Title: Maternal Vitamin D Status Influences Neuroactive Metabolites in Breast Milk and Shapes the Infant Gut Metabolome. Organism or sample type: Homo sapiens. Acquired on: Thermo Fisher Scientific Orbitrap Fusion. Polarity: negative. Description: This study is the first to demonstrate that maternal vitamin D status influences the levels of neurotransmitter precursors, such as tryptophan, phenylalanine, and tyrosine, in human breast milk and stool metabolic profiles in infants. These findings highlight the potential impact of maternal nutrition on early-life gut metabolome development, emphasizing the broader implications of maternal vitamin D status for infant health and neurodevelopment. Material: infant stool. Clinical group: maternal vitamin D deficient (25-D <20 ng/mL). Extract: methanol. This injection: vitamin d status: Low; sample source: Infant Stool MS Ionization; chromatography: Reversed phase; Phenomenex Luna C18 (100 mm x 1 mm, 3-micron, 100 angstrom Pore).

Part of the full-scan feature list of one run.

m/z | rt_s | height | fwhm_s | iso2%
146.923 | 1297 | 2.0e4 | 6 | -
117.929 | 1299 | 5.3e4 | 2 | -
115.921 | 1299 | 3.9e4 | 6 | -
599.320 | 1299 | 3.8e4 | 193 | -
362.956 | 1299 | 2.6e4 | 26 | -
383.153 | 1300 | 5.2e4 | 17 | -
174.956 | 1300 | 5.8e4 | 3 | -
112.986 | 1301 | 8.8e4 | 6 | -
129.056 | 1301 | 5.2e4 | 2 | -
146.923 | 1301 | 2.3e4 | 6 | -
429.195 | 1302 | 6.5e4 | 17 | -
362.957 | 1302 | 2.7e4 | 3 | -
318.969 | 1302 | 1.7e4 | 12 | -
443.174 | 1302 | 9.3e4 | 16 | 4
117.929 | 1303 | 5.0e4 | 6 | -
117.019 | 1304 | 4.7e4 | 9 | -
112.986 | 1304 | 8.6e4 | 1 | -
353.200 | 1305 | 3.2e4 | 167 | -
146.939 | 1306 | 5.3e4 | 52 | -
514.284 | 1307 | 6.6e4 | 16 | -
144.923 | 1307 | 5.2e4 | 110 | -
115.921 | 1307 | 4.7e4 | 11 | -
100.934 | 1307 | 3.0e4 | 27 | -
362.982 | 1307 | 2.7e4 | 13 | -
117.929 | 1307 | 5.2e4 | 2 | -
203.937 | 1307 | 2.9e4 | 337 | -
146.923 | 1307 | 2.1e4 | 4 | -
112.986 | 1308 | 9.5e4 | 9 | -
515.288 | 1309 | 2.1e4 | 16 | -
194.924 | 1310 | 1.7e4 | 330 | -
278.148 | 1310 | 4.0e4 | 10 | -
117.929 | 1311 | 5.0e4 | 2 | -
117.019 | 1311 | 4.8e4 | 3 | -
145.051 | 1311 | 3.4e4 | 3 | -
115.921 | 1312 | 4.2e4 | 5 | -
146.923 | 1313 | 2.2e4 | 4 | -
318.968 | 1315 | 1.7e4 | 7 | -
145.051 | 1315 | 3.2e4 | 4 | -
146.923 | 1316 | 2.0e4 | 4 | -
115.921 | 1316 | 4.2e4 | 4 | -
362.956 | 1317 | 2.8e4 | 8 | -
452.278 | 1317 | 4.8e4 | 10 | -
117.019 | 1318 | 4.6e4 | 10 | -
117.929 | 1319 | 5.2e4 | 9 | -
145.051 | 1319 | 3.1e4 | 5 | -
146.923 | 1319 | 2.2e4 | 4 | -
202.071 | 1319 | 1.6e4 | 10 | -
115.921 | 1322 | 4.4e4 | 5 | -
608.318 | 1322 | 2.3e4 | 10 | -
371.255 | 1322 | 2.2e4 | 9 | -
530.302 | 1322 | 2.0e4 | 10 | 29
362.980 | 1323 | 3.1e4 | 8 | -
146.923 | 1323 | 2.1e4 | 2 | -
129.056 | 1324 | 5.1e4 | 3 | -
112.986 | 1325 | 9.0e4 | 8 | -
362.956 | 1325 | 2.5e4 | 9 | -
318.968 | 1325 | 1.6e4 | 9 | -
115.921 | 1326 | 4.4e4 | 9 | -
362.983 | 1328 | 3.1e4 | 25 | -
146.923 | 1328 | 2.0e4 | 6 | -
318.990 | 1328 | 1.7e4 | 30 | -
144.923 | 1329 | 5.4e4 | 8 | -
112.986 | 1330 | 9.6e4 | 5 | -
117.929 | 1330 | 5.3e4 | 15 | -
117.019 | 1330 | 4.8e4 | 10 | -
145.051 | 1331 | 3.3e4 | 4 | -
129.056 | 1332 | 5.7e4 | 11 | -
362.955 | 1333 | 2.5e4 | 4 | -
416.150 | 1333 | 2.8e4 | 9 | -
339.215 | 1334 | 8.0e4 | 9 | -
419.158 | 1334 | 1.8e4 | 9 | -
543.463 | 1334 | 1.7e4 | 6 | -
371.152 | 1334 | 3.5e4 | 9 | -
115.921 | 1335 | 4.2e4 | 6 | -
145.051 | 1336 | 3.2e4 | 7 | -
117.929 | 1337 | 5.4e4 | 4 | -
146.923 | 1337 | 2.0e4 | 7 | -
117.019 | 1338 | 4.4e4 | 4 | -
362.982 | 1338 | 2.8e4 | 10 | -
202.071 | 1338 | 1.9e4 | 4 | -
129.056 | 1339 | 5.0e4 | 3 | -
117.929 | 1341 | 5.1e4 | 3 | -
100.934 | 1341 | 3.5e4 | 40 | -
362.956 | 1341 | 2.8e4 | 13 | -
115.921 | 1341 | 4.5e4 | 2 | -
144.923 | 1344 | 5.9e4 | 25 | -
112.986 | 1344 | 9.0e4 | 15 | -
362.983 | 1344 | 2.6e4 | 10 | -
174.956 | 1344 | 5.5e4 | 59 | -
115.921 | 1344 | 5.1e4 | 16 | -
389.091 | 1345 | 7.9e4 | 20 | -
144.067 | 1345 | 5.3e4 | 17 | -
146.923 | 1345 | 2.3e4 | 5 | -
112.986 | 1346 | 8.7e4 | 6 | -
362.955 | 1346 | 2.4e4 | 11 | -
239.067 | 1346 | 1.9e4 | 9 | -
145.051 | 1347 | 3.3e4 | 37 | -
129.056 | 1348 | 5.3e4 | 10 | -
117.929 | 1348 | 5.1e4 | 6 | -
129.056 | 1350 | 4.9e4 | 3 | -
112.986 | 1351 | 8.8e4 | 2 | -
146.923 | 1352 | 2.2e4 | 3 | -
112.986 | 1353 | 8.4e4 | 3 | -
202.072 | 1353 | 1.7e4 | 5 | -
144.067 | 1353 | 5.8e4 | 7 | -
146.939 | 1355 | 4.4e4 | 104 | -
362.983 | 1355 | 2.3e4 | 7 | -
146.923 | 1356 | 2.4e4 | 8 | -
112.986 | 1356 | 8.7e4 | 3 | -
117.929 | 1359 | 5.3e4 | 11 | -
144.067 | 1359 | 5.2e4 | 7 | -
112.986 | 1359 | 9.0e4 | 14 | -
526.352 | 1359 | 6.6e4 | 9 | -
115.921 | 1359 | 4.5e4 | 2 | -
362.955 | 1359 | 2.7e4 | 16 | -
117.019 | 1359 | 4.5e4 | 9 | -
339.199 | 1359 | 1.9e4 | 251 | -
192.929 | 1361 | 3.5e4 | 21 | -
117.929 | 1362 | 5.7e4 | 8 | -
271.228 | 1362 | 3.0e4 | 13 | -
566.346 | 1362 | 1.7e4 | 11 | -
115.921 | 1362 | 4.5e4 | 4 | -
436.283 | 1363 | 4.8e4 | 10 | -
129.056 | 1363 | 5.2e4 | 8 | -
524.336 | 1364 | 2.3e4 | 11 | -
443.174 | 1364 | 2.2e4 | 22 | -
146.923 | 1365 | 2.2e4 | 6 | -
639.396 | 1365 | 2.3e4 | 10 | -
233.155 | 1366 | 9.0e4 | 13 | -
144.923 | 1366 | 6.2e4 | 3 | -
144.992 | 1367 | 2.2e4 | 222 | -
144.067 | 1368 | 5.6e4 | 9 | -
129.056 | 1368 | 4.9e4 | 5 | -
117.019 | 1368 | 4.4e4 | 4 | -
115.921 | 1369 | 4.5e4 | 3 | -
117.929 | 1369 | 5.8e4 | 12 | -
100.934 | 1369 | 3.5e4 | 17 | -
362.956 | 1369 | 2.7e4 | 6 | -
144.923 | 1371 | 5.7e4 | 12 | -
362.983 | 1371 | 2.7e4 | 17 | -
429.195 | 1372 | 1.9e4 | 17 | -
112.986 | 1372 | 8.9e4 | 8 | -
362.956 | 1373 | 2.9e4 | 8 | -
318.969 | 1373 | 1.9e4 | 14 | -
117.019 | 1374 | 4.1e4 | 4 | -
115.921 | 1375 | 4.9e4 | 6 | -
129.056 | 1375 | 4.5e4 | 4 | -
146.923 | 1376 | 2.3e4 | 10 | -
413.200 | 1376 | 4.4e4 | 21 | -
202.071 | 1377 | 1.8e4 | 7 | -
117.019 | 1377 | 4.6e4 | 15 | -
158.082 | 1377 | 1.3e5 | 5 | -
115.921 | 1378 | 4.5e4 | 4 | -
146.923 | 1381 | 2.3e4 | 8 | -
144.923 | 1382 | 6.0e4 | 4 | -
100.934 | 1382 | 4.3e4 | 14 | -
362.983 | 1382 | 2.6e4 | 9 | -
144.067 | 1382 | 5.6e4 | 24 | -
129.056 | 1382 | 4.9e4 | 7 | -
145.051 | 1383 | 3.0e4 | 4 | -
117.929 | 1384 | 5.8e4 | 7 | -
115.921 | 1384 | 5.4e4 | 6 | -
493.302 | 1384 | 2.2e4 | 7 | -
144.923 | 1385 | 5.5e4 | 3 | -
112.986 | 1385 | 9.2e4 | 12 | -
100.934 | 1386 | 3.9e4 | 9 | -
199.044 | 1386 | 2.5e4 | 25 | -
115.921 | 1387 | 5.0e4 | 5 | -
129.056 | 1387 | 4.8e4 | 17 | -
362.956 | 1387 | 2.7e4 | 21 | -
174.956 | 1389 | 4.8e4 | 12 | -
362.982 | 1391 | 2.5e4 | 6 | -
117.929 | 1391 | 5.4e4 | 5 | -
112.986 | 1392 | 8.8e4 | 2 | -
144.923 | 1392 | 6.2e4 | 9 | -
115.921 | 1392 | 5.6e4 | 7 | -
146.923 | 1392 | 2.3e4 | 14 | -
265.148 | 1393 | 8.0e4 | 113 | -
174.956 | 1393 | 4.8e4 | 84 | -
117.929 | 1394 | 5.4e4 | 2 | -
158.082 | 1394 | 1.2e5 | 6 | -
118.927 | 1395 | 1.8e4 | 17 | -
466.294 | 1395 | 1.7e4 | 8 | -
100.934 | 1395 | 3.6e4 | 2 | -
318.969 | 1396 | 1.7e4 | 33 | -
117.019 | 1396 | 4.2e4 | 12 | -
112.986 | 1397 | 8.9e4 | 13 | -
100.933 | 1397 | 3.4e4 | 2 | -
431.211 | 1399 | 3.0e4 | 23 | -
146.923 | 1399 | 2.1e4 | 4 | -
117.929 | 1400 | 5.6e4 | 8 | -
115.921 | 1401 | 5.1e4 | 3 | -
144.923 | 1401 | 5.9e4 | 8 | -
362.955 | 1402 | 2.7e4 | 20 | -
319.228 | 1402 | 2.2e4 | 24 | -
158.082 | 1404 | 1.2e5 | 2 | -
129.056 | 1404 | 4.4e4 | 13 | -
146.923 | 1404 | 1.9e4 | 2 | -
362.983 | 1405 | 2.5e4 | 7 | -
298.247 | 1405 | 8.2e4 | 11 | -
